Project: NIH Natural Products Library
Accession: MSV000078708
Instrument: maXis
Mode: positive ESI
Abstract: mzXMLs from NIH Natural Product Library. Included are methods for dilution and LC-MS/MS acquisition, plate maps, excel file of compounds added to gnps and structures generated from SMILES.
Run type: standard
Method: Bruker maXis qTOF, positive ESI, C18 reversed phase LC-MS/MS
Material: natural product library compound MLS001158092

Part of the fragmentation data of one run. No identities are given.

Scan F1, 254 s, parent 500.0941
121.088 <5>
141.030 <5>
144.081 <7>
145.103 <8>
158.128 <5>
172.116 <8>
174.127 <100>
174.205 <4>
175.130 <26>
185.112 <9>
191.063 <6>
193.050 <5>
202.992 <4>
211.087 <10>
212.088 <6>
212.130 <5>
234.126 <9>
253.115 <4>
254.129 <47>
255.133 <10>
256.136 <6>
275.153 <9>
281.055 <4>
282.123 <26>
289.120 <4>
303.145 <6>
308.111 <6>
309.127 <6>
331.182 <4>
344.172 <15>
372.169 <23>
373.163 <5>
373.171 <6>
393.193 <13>
463.262 <5>
464.124 <5>

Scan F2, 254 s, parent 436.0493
96.888 <15>
131.066 <11>
142.075 <12>
144.093 <16>
146.023 <11>
146.059 <36>
160.071 <12>
162.130 <15>
174.160 <12>
183.132 <23>
185.030 <11>
188.072 <13>
188.919 <12>
190.067 <12>
191.122 <16>
197.111 <16>
201.074 <26>
215.038 <15>
217.060 <100>
217.094 <20>
218.063 <28>
219.063 <11>
222.132 <12>
242.123 <14>
247.025 <17>
271.077 <16>
277.135 <21>
288.082 <32>
288.179 <40>
302.061 <12>
325.211 <18>
349.026 <11>
358.368 <16>
380.911 <16>
418.190 <16>
419.725 <12>

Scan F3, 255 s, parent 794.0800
105.069 <9>
106.065 <5>
124.911 <4>
130.064 <21>
131.065 <4>
132.081 <100>
133.084 <26>
134.061 <7>
151.087 <24>
152.090 <5>
160.081 <4>
167.089 <5>
210.123 <4>
229.143 <6>
237.147 <5>
238.122 <6>
254.110 <5>
255.149 <76>
256.154 <8>
265.133 <58>
266.138 <20>
293.128 <13>
294.130 <4>
310.153 <14>
337.028 <4>
414.218 <52>
415.218 <19>
415.297 <5>
416.212 <8>
434.694 <4>
523.278 <4>
587.729 <5>
594.014 <5>

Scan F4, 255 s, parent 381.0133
105.034 <14>
133.029 <100>
134.032 <13>
224.064 <5>
252.102 <7>
253.103 <5>

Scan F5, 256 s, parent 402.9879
129.085 <94>
131.100 <10>
133.031 <100>
146.996 <92>
147.115 <43>
159.996 <82>
160.087 <63>
186.066 <65>
211.918 <65>
237.951 <59>
252.112 <84>
256.054 <92>
261.119 <76>
299.889 <47>
356.070 <80>
359.137 <73>
375.088 <69>

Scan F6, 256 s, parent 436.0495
108.124 <18>
119.053 <40>
120.076 <32>
132.084 <30>
133.028 <32>
146.062 <78>
160.071 <24>
184.038 <18>
184.081 <18>
187.077 <20>
193.200 <24>
204.896 <27>
209.091 <29>
216.778 <20>
216.948 <24>
217.062 <100>
217.092 <26>
217.183 <18>
217.979 <30>
218.058 <22>
218.087 <36>
222.047 <27>
231.811 <21>
237.206 <26>
247.069 <28>
271.076 <29>
272.073 <29>
284.130 <29>
284.869 <22>
288.077 <20>
288.116 <19>
305.127 <29>
318.058 <27>
318.900 <28>
334.042 <22>
365.106 <23>

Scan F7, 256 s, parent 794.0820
94.966 <6>
105.070 <29>
106.066 <12>
124.149 <4>
125.978 <4>
130.067 <14>
131.059 <4>
132.035 <4>
132.082 <100>
133.083 <14>
134.059 <8>
151.087 <16>
152.090 <8>
162.173 <5>
167.085 <8>
174.013 <6>
193.969 <5>
206.200 <4>
210.130 <11>
238.121 <10>
248.093 <8>
255.149 <46>
256.157 <6>
257.154 <6>
265.133 <29>
266.136 <8>
293.130 <7>
310.155 <7>
311.159 <7>
339.275 <5>
375.219 <5>
403.128 <5>
414.216 <25>
415.220 <12>
500.261 <5>
524.264 <5>

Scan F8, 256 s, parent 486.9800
110.117 <31>
123.027 <57>
127.060 <36>
130.068 <39>
134.059 <38>
146.062 <45>
155.029 <36>
160.086 <84>
160.921 <37>
166.051 <100>
171.111 <37>
174.081 <33>
180.082 <31>
181.052 <41>
182.056 <29>
184.078 <31>
191.075 <37>
197.058 <31>
197.078 <31>
199.997 <39>
200.025 <31>
204.065 <32>
213.025 <41>
217.101 <39>
226.053 <62>
245.074 <35>
275.029 <33>
278.041 <34>
285.081 <62>
300.058 <30>
314.070 <42>
332.095 <32>
359.869 <57>
403.133 <40>
419.086 <43>
421.125 <31>

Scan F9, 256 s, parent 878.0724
106.067 <4>
132.080 <12>
151.086 <5>
174.127 <9>
210.126 <6>
255.148 <17>
265.134 <7>
372.175 <5>
414.216 <9>
500.264 <100>
501.266 <39>

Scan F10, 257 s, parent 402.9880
132.038 <32>
189.842 <4>
191.020 <44>
217.026 <100>
217.229 <17>
232.035 <34>
235.098 <15>
252.034 <31>
259.016 <34>
261.041 <27>
266.802 <27>
292.023 <36>

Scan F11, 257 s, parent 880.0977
132.047 <10>
174.081 <11>
255.081 <5>
265.063 <5>
282.049 <5>
414.106 <4>
500.134 <100>
501.135 <37>
502.140 <6>

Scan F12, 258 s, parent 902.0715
144.941 <4>
191.964 <5>
217.006 <6>
270.995 <4>
279.706 <5>
368.689 <5>
397.427 <5>
403.019 <100>
403.074 <6>
404.019 <35>
405.003 <6>
405.030 <6>
406.020 <4>
436.075 <11>
437.094 <12>
474.086 <6>
475.086 <5>
476.097 <7>
500.134 <10>
501.145 <6>
521.865 <4>
522.109 <44>
523.113 <17>
524.113 <6>
540.099 <6>

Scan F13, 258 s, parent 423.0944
146.022 <8>
148.037 <6>
160.033 <19>
161.037 <4>
172.029 <5>
174.045 <9>
189.052 <17>
191.068 <12>
217.040 <92>
218.042 <16>
235.046 <11>
288.095 <100>
289.097 <18>

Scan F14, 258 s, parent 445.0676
106.038 <6>
132.994 <6>
151.046 <5>
156.096 <7>
186.033 <8>
196.993 <6>
198.812 <7>
205.963 <6>
212.039 <5>
213.044 <100>
214.045 <9>
217.038 <6>
228.766 <5>
231.054 <6>
235.928 <8>
245.100 <6>
255.037 <7>
256.052 <5>
257.021 <6>
257.046 <5>
268.001 <5>
288.105 <5>
291.309 <7>
299.972 <7>
304.817 <5>
310.091 <8>
319.033 <6>
319.769 <5>
325.985 <7>
355.391 <5>
370.938 <5>
411.013 <6>
421.840 <7>
431.987 <5>
437.052 <6>
443.042 <8>

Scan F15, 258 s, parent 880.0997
132.045 <5>
174.082 <11>
282.047 <4>
372.077 <6>
500.132 <100>
501.134 <41>
502.139 <5>

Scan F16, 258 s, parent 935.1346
436.083 <100>
437.087 <37>
438.090 <6>
446.111 <5>
500.131 <11>
501.137 <9>
523.110 <7>

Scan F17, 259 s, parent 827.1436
106.036 <9>
115.937 <5>
130.032 <14>
132.046 <68>
133.048 <5>
135.030 <5>
138.957 <5>
151.050 <10>
152.048 <4>
156.908 <4>
210.067 <5>
213.044 <13>
214.183 <5>
238.054 <9>
245.090 <5>
247.038 <5>
255.081 <32>
256.085 <18>
264.052 <4>
265.064 <9>
274.811 <5>
288.091 <4>
293.047 <8>
310.078 <6>
311.077 <7>
326.073 <5>
390.047 <5>
414.104 <26>
415.108 <13>
416.111 <7>
445.102 <100>
446.103 <27>
447.115 <7>
452.055 <6>
530.015 <5>
700.557 <5>

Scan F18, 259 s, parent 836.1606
132.047 <19>
134.023 <4>
151.047 <8>
191.068 <5>
217.040 <8>
218.044 <4>
235.043 <5>
255.081 <14>
265.064 <11>
288.095 <100>
289.096 <19>
293.052 <11>
316.082 <34>
317.083 <11>
414.106 <16>
415.109 <5>
423.073 <10>
423.127 <8>
452.057 <4>
458.008 <5>

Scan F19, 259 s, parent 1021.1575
235.024 <6>
244.904 <8>
310.086 <9>
319.274 <7>
338.786 <6>
356.791 <11>
359.231 <11>
386.682 <10>
397.958 <9>
403.020 <7>
404.025 <10>
434.099 <8>
436.089 <25>
437.231 <7>
445.099 <12>
446.110 <6>
465.911 <8>
470.109 <8>
493.737 <8>
500.129 <6>
507.486 <8>
519.979 <7>
520.924 <10>
522.108 <100>
523.114 <28>
524.042 <11>
524.123 <6>
539.832 <11>
540.128 <9>
540.332 <6>
547.982 <6>
580.764 <6>
623.599 <7>
637.174 <7>
725.677 <7>
733.584 <8>

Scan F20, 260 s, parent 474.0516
135.081 <9>
184.051 <5>
211.061 <5>
239.056 <100>
240.059 <12>
323.114 <61>
324.117 <10>
390.154 <20>
391.159 <9>

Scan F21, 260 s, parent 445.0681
118.130 <6>
129.100 <6>
135.125 <6>
149.081 <7>
181.871 <7>
184.962 <6>
191.119 <6>
192.103 <6>
192.125 <6>
200.056 <7>
207.156 <6>
211.093 <8>
213.099 <100>
213.145 <7>
214.103 <16>
228.102 <6>
231.111 <10>
254.104 <7>
255.107 <8>
286.790 <6>
310.162 <7>
326.152 <7>
327.145 <7>
337.156 <9>
364.031 <8>
375.172 <8>
376.682 <7>
427.203 <10>
442.710 <8>
443.205 <9>

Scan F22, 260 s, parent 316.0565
105.031 <24>
105.053 <13>
110.996 <22>
129.995 <33>
133.031 <24>
133.059 <26>
134.066 <34>
146.054 <19>
148.077 <28>
148.186 <25>
159.847 <31>
160.078 <18>
160.177 <12>
161.080 <20>
164.850 <6>
172.083 <20>
174.093 <16>
181.066 <12>
189.100 <10>
191.110 <28>
199.084 <26>
217.097 <100>
235.121 <36>
235.904 <35>
270.061 <17>
287.876 <30>
288.170 <24>

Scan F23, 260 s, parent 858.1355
213.098 <6>
239.052 <5>
252.100 <5>
288.171 <6>
288.934 <5>
316.160 <6>
323.114 <6>
324.111 <11>
390.156 <5>
445.042 <4>
445.219 <100>
446.224 <27>
447.227 <8>
448.226 <5>
474.215 <42>
475.216 <31>
476.218 <15>

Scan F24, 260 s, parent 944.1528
171.822 <4>
213.099 <7>
289.296 <4>
324.135 <5>
398.051 <4>
406.004 <4>
443.939 <4>
445.219 <100>
446.223 <28>
446.268 <4>
447.233 <8>
474.208 <11>
475.161 <4>
524.171 <6>
689.105 <5>

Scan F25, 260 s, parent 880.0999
105.068 <10>
132.080 <9>
174.127 <21>
213.096 <10>
244.069 <9>
282.127 <9>
288.167 <9>
294.116 <10>
327.109 <9>
344.186 <11>
354.978 <9>
358.975 <11>
366.652 <9>
372.187 <10>
393.210 <9>
403.141 <10>
445.214 <38>
446.218 <15>
454.166 <9>
460.832 <14>
461.193 <67>
462.200 <12>
463.225 <10>
478.055 <10>
483.164 <14>
496.190 <10>
500.264 <100>
501.076 <9>
501.268 <58>
501.322 <10>
501.365 <9>
502.266 <9>
524.182 <9>
525.053 <13>
608.837 <10>
755.817 <11>

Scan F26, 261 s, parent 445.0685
102.046 <5>
137.977 <6>
156.982 <5>
173.035 <5>
186.873 <5>
189.108 <6>
208.168 <5>
212.090 <8>
213.100 <100>
214.099 <16>
215.100 <7>
231.106 <8>
246.069 <5>
255.108 <11>
256.112 <5>
259.114 <5>
277.142 <6>
310.146 <7>
317.129 <5>
326.163 <5>
326.664 <5>
335.659 <13>
339.161 <5>
345.847 <5>
353.652 <5>
354.925 <5>
374.675 <5>
375.185 <6>
375.720 <6>
379.231 <5>
393.159 <5>
416.165 <5>
431.671 <6>
442.205 <5>
442.705 <15>
443.211 <5>

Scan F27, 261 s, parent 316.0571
98.045 <13>
104.044 <13>
116.930 <13>
133.049 <14>
134.057 <14>
138.173 <13>
142.885 <14>
146.060 <17>
146.095 <10>
147.057 <14>
150.050 <14>
158.058 <15>
160.076 <40>
161.083 <18>
172.083 <15>
174.089 <12>
186.843 <7>
187.990 <11>
189.070 <16>
189.099 <24>
190.111 <15>
200.054 <10>
212.195 <24>
216.975 <10>
217.099 <100>
218.097 <14>
233.098 <17>
235.107 <11>
236.100 <11>
258.124 <6>
262.059 <10>
284.090 <11>
288.169 <20>
289.175 <13>
297.066 <4>

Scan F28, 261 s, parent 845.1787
191.121 <5>
217.099 <6>
235.115 <5>
288.170 <100>
289.173 <17>
290.176 <6>
316.165 <37>
317.167 <10>
423.190 <7>
423.242 <17>
445.223 <7>

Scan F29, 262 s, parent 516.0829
101.952 <33>
120.908 <50>
125.071 <40>
151.081 <31>
161.098 <43>
172.109 <100>
174.131 <71>
181.061 <47>
201.111 <43>
213.099 <32>
235.083 <42>
250.040 <41>
253.762 <29>
254.139 <33>
255.127 <28>
256.107 <27>
264.122 <29>
282.114 <48>
282.138 <39>
283.105 <33>
303.141 <49>
344.176 <34>
345.173 <29>
347.165 <31>
352.171 <39>
366.119 <27>
368.109 <27>
369.126 <29>
372.152 <65>
445.220 <93>
446.225 <82>
447.234 <33>
448.235 <31>
456.077 <29>
498.233 <26>
514.323 <35>

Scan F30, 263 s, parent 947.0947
239.056 <7>
323.112 <11>
390.162 <7>
403.129 <6>
445.228 <7>
474.213 <100>
475.213 <36>
476.217 <6>
483.129 <5>

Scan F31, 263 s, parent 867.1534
118.082 <6>
211.137 <6>
213.099 <7>
232.126 <7>
237.052 <7>
239.122 <8>
257.255 <5>
291.019 <8>
317.742 <9>
322.778 <7>
373.978 <6>
381.973 <6>
383.004 <9>
393.131 <5>
395.665 <8>
403.125 <19>
404.118 <7>
405.143 <7>
445.220 <100>
445.321 <7>
446.229 <30>
447.229 <5>
448.224 <9>
451.185 <5>
496.227 <6>
510.206 <6>
522.047 <8>
567.065 <5>
619.461 <5>
629.752 <7>
664.060 <6>
672.054 <6>
704.366 <7>
721.964 <5>
779.307 <6>
802.140 <7>

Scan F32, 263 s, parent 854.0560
239.057 <6>
323.116 <19>
324.118 <4>
390.150 <9>
474.212 <100>
475.215 <31>
476.215 <11>

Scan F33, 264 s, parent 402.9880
132.080 <38>
133.029 <41>
134.029 <38>
162.087 <48>
166.994 <37>
175.128 <44>
178.072 <34>
184.011 <48>
200.987 <38>
202.055 <35>
206.049 <44>
212.202 <38>
217.086 <45>
220.055 <38>
224.038 <45>
224.066 <33>
225.270 <36>
252.103 <100>
253.104 <38>
254.010 <38>
256.063 <95>
265.061 <35>
271.047 <42>
288.169 <36>
290.015 <30>
292.062 <33>
296.096 <31>
308.044 <43>
311.132 <30>
339.121 <43>
365.118 <30>
377.779 <41>
378.341 <66>
380.112 <48>
389.112 <33>
393.106 <47>

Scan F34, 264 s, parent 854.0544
239.057 <8>
323.114 <16>
324.117 <5>
390.154 <9>
474.213 <100>
475.216 <33>
476.213 <7>

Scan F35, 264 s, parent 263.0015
103.062 <17>
105.040 <19>
115.054 <18>
119.045 <37>
120.941 <22>
127.920 <29>
129.078 <16>
133.030 <62>
134.036 <21>
135.076 <33>
136.980 <16>
137.095 <16>
137.991 <17>
139.988 <15>
140.004 <24>
143.996 <20>
145.065 <18>
147.043 <19>
148.082 <38>
155.978 <24>
157.883 <17>
161.059 <38>
161.080 <21>
162.063 <19>
163.070 <35>
185.046 <14>
190.060 <100>
191.070 <91>
200.998 <17>
203.088 <19>
217.086 <17>
217.970 <15>
218.944 <15>
233.076 <19>
256.062 <25>
257.044 <17>

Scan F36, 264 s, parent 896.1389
167.965 <15>
190.875 <21>
219.934 <20>
239.058 <23>
280.039 <15>
336.046 <22>
371.063 <20>
377.969 <23>
385.068 <18>
401.981 <34>
403.063 <20>
403.125 <100>
404.119 <53>
421.117 <18>
436.078 <26>
445.202 <24>
452.162 <25>
474.214 <96>
475.212 <36>
476.082 <18>
476.225 <19>
490.846 <17>
512.140 <24>
513.606 <20>
516.252 <36>
519.096 <22>
555.476 <20>
575.997 <20>
585.132 <19>
587.088 <20>
690.015 <22>
784.684 <16>
786.000 <25>
796.188 <17>
799.252 <21>
810.007 <24>

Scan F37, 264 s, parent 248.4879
99.001 <16>
102.979 <19>
105.034 <71>
116.056 <21>
120.044 <20>
121.994 <19>
133.028 <100>
133.056 <18>
133.997 <14>
140.004 <31>
140.962 <14>
141.028 <21>
142.144 <11>
144.043 <17>
148.070 <12>
154.065 <8>
158.013 <19>
161.988 <12>
167.918 <16>
176.027 <17>
192.031 <18>
197.067 <10>
198.049 <25>
199.995 <19>
203.009 <19>
204.037 <13>
204.253 <13>
208.025 <23>
210.042 <23>
217.075 <10>
219.106 <19>
223.023 <14>
224.071 <19>
229.035 <12>
238.009 <15>
246.049 <18>

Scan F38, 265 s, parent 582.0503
133.026 <17>
146.024 <21>
148.031 <9>
169.087 <8>
177.093 <9>
184.070 <18>
187.099 <8>
202.785 <10>
203.081 <33>
204.083 <10>
217.085 <14>
235.079 <10>
236.084 <24>
237.095 <29>
237.887 <10>
238.096 <11>
253.118 <9>
254.063 <34>
255.065 <18>
258.086 <25>
276.085 <20>
278.097 <9>
289.083 <8>
291.094 <11>
329.085 <8>
345.151 <9>
395.118 <70>
396.118 <29>
397.107 <9>
403.113 <10>
410.131 <9>
438.125 <59>
439.131 <18>
495.182 <100>
496.184 <22>
497.190 <13>

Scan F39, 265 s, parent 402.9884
97.066 <36>
105.033 <68>
131.870 <38>
132.082 <32>
133.029 <100>
134.031 <45>
180.088 <46>
183.819 <33>
210.085 <35>
211.073 <34>
213.015 <46>
222.041 <42>
224.076 <66>
225.064 <67>
235.047 <38>
246.116 <34>
248.056 <36>
252.101 <55>
254.003 <37>
256.055 <62>
272.022 <78>
274.030 <35>
282.071 <33>
288.083 <39>
290.001 <46>
290.032 <33>
298.100 <35>
305.089 <40>
310.072 <45>
315.009 <38>
323.101 <67>
325.060 <38>
326.062 <81>
359.149 <37>
397.183 <37>
398.087 <41>

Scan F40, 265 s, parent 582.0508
109.045 <20>
128.112 <11>
133.033 <18>
146.024 <20>
169.076 <15>
175.051 <45>
198.071 <12>
201.032 <33>
203.081 <48>
207.790 <12>
217.090 <14>
235.083 <12>
236.086 <42>
237.096 <82>
238.101 <23>
248.086 <23>
249.088 <13>
254.061 <66>
255.069 <27>
257.769 <13>
258.088 <38>
272.011 <13>
276.079 <24>
277.089 <17>
291.091 <20>
305.972 <11>
308.086 <13>
320.088 <16>
346.156 <14>
395.117 <58>
396.123 <26>
410.125 <15>
438.121 <93>
439.124 <30>
495.183 <100>
496.186 <44>
